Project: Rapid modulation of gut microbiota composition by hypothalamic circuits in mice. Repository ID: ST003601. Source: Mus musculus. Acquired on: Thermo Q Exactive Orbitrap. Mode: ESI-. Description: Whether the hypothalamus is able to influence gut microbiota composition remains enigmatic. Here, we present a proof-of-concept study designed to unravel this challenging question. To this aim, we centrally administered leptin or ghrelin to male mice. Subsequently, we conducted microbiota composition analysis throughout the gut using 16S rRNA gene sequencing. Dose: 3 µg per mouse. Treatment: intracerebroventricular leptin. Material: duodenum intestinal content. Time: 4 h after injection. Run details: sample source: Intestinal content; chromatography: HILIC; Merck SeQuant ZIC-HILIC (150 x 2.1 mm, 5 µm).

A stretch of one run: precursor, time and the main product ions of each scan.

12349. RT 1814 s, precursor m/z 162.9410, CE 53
60.2635 ... 3
61.9884 ... 100
79.8605 ... 3
86.7434 ... 4
135.9605 ... 3
144.3703 ... 4

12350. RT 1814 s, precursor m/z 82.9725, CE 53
57.9765 ... 90
59.3327 ... 84
61.2041 ... 96
66.5756 ... 100
81.3752 ... 87

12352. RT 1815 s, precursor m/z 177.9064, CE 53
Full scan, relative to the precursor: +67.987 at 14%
54.4571 ... 13
61.9883 ... 100
91.9930 ... 20
105.6668 ... 18
119.3851 ... 16
172.3737 ... 16

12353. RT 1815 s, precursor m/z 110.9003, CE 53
56.3863 ... 66
58.6486 ... 74
68.4871 ... 75
78.9597 ... 100
79.9579 ... 98
81.2140 ... 89
88.5958 ... 80

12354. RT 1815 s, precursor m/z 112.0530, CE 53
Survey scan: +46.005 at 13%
65.9377 ... 33
68.9961 ... 40
79.9513 ... 33
112.0536 ... 100

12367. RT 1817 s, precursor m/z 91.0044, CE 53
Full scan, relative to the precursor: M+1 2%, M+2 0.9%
53.3919 ... 65
54.2769 ... 66
69.3911 ... 77
79.0845 ... 100

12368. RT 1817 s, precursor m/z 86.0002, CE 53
55.9286 ... 4
75.3621 ... 4
77.7938 ... 4
86.0003 ... 100

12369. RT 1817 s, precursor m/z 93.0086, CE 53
50.0261 ... 14
64.0068 ... 23
65.0145 ... 100
65.9986 ... 35
93.0106 ... 97

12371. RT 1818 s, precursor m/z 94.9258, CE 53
55.5889 ... 27
56.4492 ... 28
70.0065 ... 30
74.7556 ... 29
80.1239 ... 32
91.9902 ... 43
94.9261 ... 100

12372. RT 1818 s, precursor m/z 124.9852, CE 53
61.9884 ... 100
91.0750 ... 5
91.9894 ... 7
96.9613 ... 23
103.9893 ... 5

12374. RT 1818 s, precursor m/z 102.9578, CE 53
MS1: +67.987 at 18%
53.7332 ... 38
57.7466 ... 40
57.8823 ... 32
61.9884 ... 100
91.9919 ... 49
99.0324 ... 32
99.4099 ... 35

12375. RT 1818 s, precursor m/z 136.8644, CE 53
79.9579 ... 41
91.9935 ... 32
93.0358 ... 56
136.8646 ... 100

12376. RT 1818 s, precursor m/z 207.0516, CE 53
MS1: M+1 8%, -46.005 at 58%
54.5006 ... 28
61.9884 ... 100
91.9920 ... 74
104.0526 ... 35
128.6256 ... 33
169.3068 ... 31
173.4649 ... 34
179.5995 ... 37
181.6485 ... 36

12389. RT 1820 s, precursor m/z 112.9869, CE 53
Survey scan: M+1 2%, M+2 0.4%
68.9959 ... 100
112.9871 ... 3

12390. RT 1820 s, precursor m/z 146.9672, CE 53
61.9884 ... 100

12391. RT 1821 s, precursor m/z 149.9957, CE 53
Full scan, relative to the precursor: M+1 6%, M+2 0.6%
52.4044 ... 15
62.1112 ... 11
68.8605 ... 14
79.7888 ... 15
86.9236 ... 16
105.3165 ... 15
105.4040 ... 14
106.0058 ... 42
149.9959 ... 100

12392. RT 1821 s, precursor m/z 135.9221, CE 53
51.0524 ... 4
52.0052 ... 4
61.9883 ... 100
69.0170 ... 5
87.8864 ... 6
91.9929 ... 9

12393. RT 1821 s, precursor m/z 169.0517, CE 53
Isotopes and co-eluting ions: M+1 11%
50.9459 ... 50
53.0116 ... 47
82.8666 ... 61
83.0143 ... 84
85.0302 ... 83
88.9540 ... 71
91.9909 ... 100
124.9789 ... 67

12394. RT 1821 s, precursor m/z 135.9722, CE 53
61.9883 ... 100
65.9988 ... 5
103.1058 ... 5
135.9724 ... 17

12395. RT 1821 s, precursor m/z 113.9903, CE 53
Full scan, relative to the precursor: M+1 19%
68.9957 ... 92
69.8878 ... 31
69.9993 ... 78
71.9998 ... 37
91.9911 ... 100
106.9386 ... 38

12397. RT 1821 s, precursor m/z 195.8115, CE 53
61.9882 ... 46
71.0181 ... 28
91.9901 ... 92
160.8434 ... 100

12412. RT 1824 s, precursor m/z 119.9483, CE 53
61.9883 ... 100

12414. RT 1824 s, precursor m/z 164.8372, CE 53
61.9884 ... 57
91.9909 ... 26
164.8378 ... 100

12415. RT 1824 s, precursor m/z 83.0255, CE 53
58.9826 ... 7
72.5364 ... 7
83.0255 ... 100

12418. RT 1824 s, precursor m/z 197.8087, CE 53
61.9884 ... 100
97.0157 ... 29
141.9883 ... 29
158.1500 ... 29
160.8438 ... 34
162.8407 ... 97
173.0956 ... 27
186.2330 ... 31

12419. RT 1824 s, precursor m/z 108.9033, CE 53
66.2027 ... 92
91.9909 ... 100

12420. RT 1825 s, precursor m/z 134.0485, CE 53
59.9954 ... 23
91.9911 ... 30
107.0377 ... 37
108.9788 ... 26
134.0492 ... 100

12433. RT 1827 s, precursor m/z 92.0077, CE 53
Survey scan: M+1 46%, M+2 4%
52.6771 ... 81
54.2575 ... 95
54.2722 ... 82
69.6620 ... 100
71.4985 ... 88
74.4336 ... 95
74.9761 ... 83

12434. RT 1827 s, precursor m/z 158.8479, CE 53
50.9805 ... 73
83.0876 ... 92
84.0048 ... 100
110.8919 ... 90

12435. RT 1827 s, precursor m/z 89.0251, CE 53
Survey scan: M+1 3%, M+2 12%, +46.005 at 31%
61.6119 ... 5
63.0573 ... 5
89.0250 ... 100

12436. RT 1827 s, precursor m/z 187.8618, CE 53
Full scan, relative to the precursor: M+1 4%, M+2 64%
61.9884 ... 100
91.9913 ... 11
141.8694 ... 56
159.8802 ... 34
162.0813 ... 8

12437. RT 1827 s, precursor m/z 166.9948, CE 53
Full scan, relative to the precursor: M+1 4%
68.9927 ... 16
68.9957 ... 100
91.9904 ... 17
105.8860 ... 13
163.7943 ... 15

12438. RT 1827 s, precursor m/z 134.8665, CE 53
65.0146 ... 17
91.9900 ... 14
92.0261 ... 34
130.9451 ... 8
134.8669 ... 100

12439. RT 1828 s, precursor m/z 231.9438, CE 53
61.9883 ... 100
91.9895 ... 15
99.9272 ... 22
167.2015 ... 9
169.0270 ... 8

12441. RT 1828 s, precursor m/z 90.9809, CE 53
51.8243 ... 82
60.3733 ... 79
61.1027 ... 100
63.8144 ... 90
66.5900 ... 89
70.1550 ... 93
70.2007 ... 92

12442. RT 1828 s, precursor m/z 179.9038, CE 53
58.9523 ... 18
61.9886 ... 100
67.0990 ... 20
91.9904 ... 35

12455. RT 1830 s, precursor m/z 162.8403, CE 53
61.9883 ... 100
91.9911 ... 7
144.8309 ... 4
162.8405 ... 50

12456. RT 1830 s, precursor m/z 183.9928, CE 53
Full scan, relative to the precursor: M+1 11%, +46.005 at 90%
68.9959 ... 100
69.9992 ... 52
91.9922 ... 5
112.9871 ... 10
113.9902 ... 22
169.8225 ... 3

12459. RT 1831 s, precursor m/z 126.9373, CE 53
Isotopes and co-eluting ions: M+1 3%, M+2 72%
55.3952 ... 6
56.6421 ... 7
82.9466 ... 100
112.3444 ... 8
114.4355 ... 7

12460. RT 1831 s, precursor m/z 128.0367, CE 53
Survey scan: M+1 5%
51.2108 ... 10
56.5355 ... 14
80.0454 ... 12
91.9900 ... 27
105.4707 ... 14
128.0367 ... 100

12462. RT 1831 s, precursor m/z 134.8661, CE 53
65.0147 ... 12
92.0264 ... 47
134.8667 ... 100

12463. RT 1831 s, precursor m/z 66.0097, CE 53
51.3192 ... 1
66.0099 ... 100

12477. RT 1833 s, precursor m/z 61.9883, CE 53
61.9883 ... 100

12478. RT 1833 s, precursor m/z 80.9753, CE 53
62.1350 ... 100
74.4049 ... 93

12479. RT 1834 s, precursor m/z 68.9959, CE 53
55.4401 ... 75
60.1022 ... 84
63.4668 ... 100

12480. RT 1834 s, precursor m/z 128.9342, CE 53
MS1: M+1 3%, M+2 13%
50.7751 ... 10
71.3125 ... 11
84.5060 ... 12
84.9436 ... 100
95.9822 ... 12
110.1291 ... 11

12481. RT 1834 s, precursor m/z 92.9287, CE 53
64.0067 ... 45
65.0146 ... 96
65.9988 ... 32
92.9289 ... 100

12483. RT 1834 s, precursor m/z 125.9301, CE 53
62.9358 ... 19
65.9988 ... 28
91.9886 ... 27
104.8896 ... 21
125.9304 ... 100

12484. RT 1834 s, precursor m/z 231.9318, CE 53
58.8198 ... 9
59.8463 ... 9
61.1942 ... 8
61.9884 ... 100
63.4883 ... 8
99.9268 ... 24
105.7414 ... 9
107.5563 ... 9
110.6841 ... 9
111.5098 ... 9
123.4121 ... 9
195.1520 ... 10

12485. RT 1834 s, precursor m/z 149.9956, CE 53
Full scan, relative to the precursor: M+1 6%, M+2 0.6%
51.7059 ... 47
73.9032 ... 59
91.9891 ... 100
92.9288 ... 97

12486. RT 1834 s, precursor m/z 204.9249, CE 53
61.9620 ... 7
61.9883 ... 100
67.0564 ... 8
88.0186 ... 9
91.9916 ... 18
198.8936 ... 11

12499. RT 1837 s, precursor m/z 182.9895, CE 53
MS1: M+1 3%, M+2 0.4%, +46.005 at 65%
68.9958 ... 100
112.9871 ... 26

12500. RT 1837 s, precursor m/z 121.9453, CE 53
61.9883 ... 100
75.5848 ... 2
78.2628 ... 2
78.9956 ... 2
91.9907 ... 2
108.5694 ... 3

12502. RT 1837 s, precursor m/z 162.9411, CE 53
53.8952 ... 3
61.9884 ... 100
79.0943 ... 3
91.9906 ... 6
95.9568 ... 4
154.1429 ... 3
161.1749 ... 3

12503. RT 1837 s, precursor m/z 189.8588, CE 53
59.0801 ... 8
61.9883 ... 100
63.0642 ... 8
66.8990 ... 9
69.8824 ... 9
91.9903 ... 16
143.8664 ... 46
161.8772 ... 40

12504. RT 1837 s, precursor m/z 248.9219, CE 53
91.9911 ... 55
99.9268 ... 100
106.1326 ... 32
182.1277 ... 39
219.2724 ... 38

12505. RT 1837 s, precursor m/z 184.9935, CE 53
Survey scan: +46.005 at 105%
68.9778 ... 13
68.9958 ... 100
91.9916 ... 24
98.1180 ... 15
114.9910 ... 22
133.9675 ... 16

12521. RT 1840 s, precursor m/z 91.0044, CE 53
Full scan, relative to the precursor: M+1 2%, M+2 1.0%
56.4205 ... 86
64.9295 ... 100
71.4704 ... 100

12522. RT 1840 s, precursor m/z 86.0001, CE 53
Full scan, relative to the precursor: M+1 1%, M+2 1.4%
50.4301 ... 4
50.8189 ... 4
53.4652 ... 4
54.9990 ... 4
65.7962 ... 4
86.0002 ... 100

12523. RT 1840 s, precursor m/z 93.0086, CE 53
61.9140 ... 15
64.0069 ... 35
65.0146 ... 78
65.9985 ... 22
93.0104 ... 100
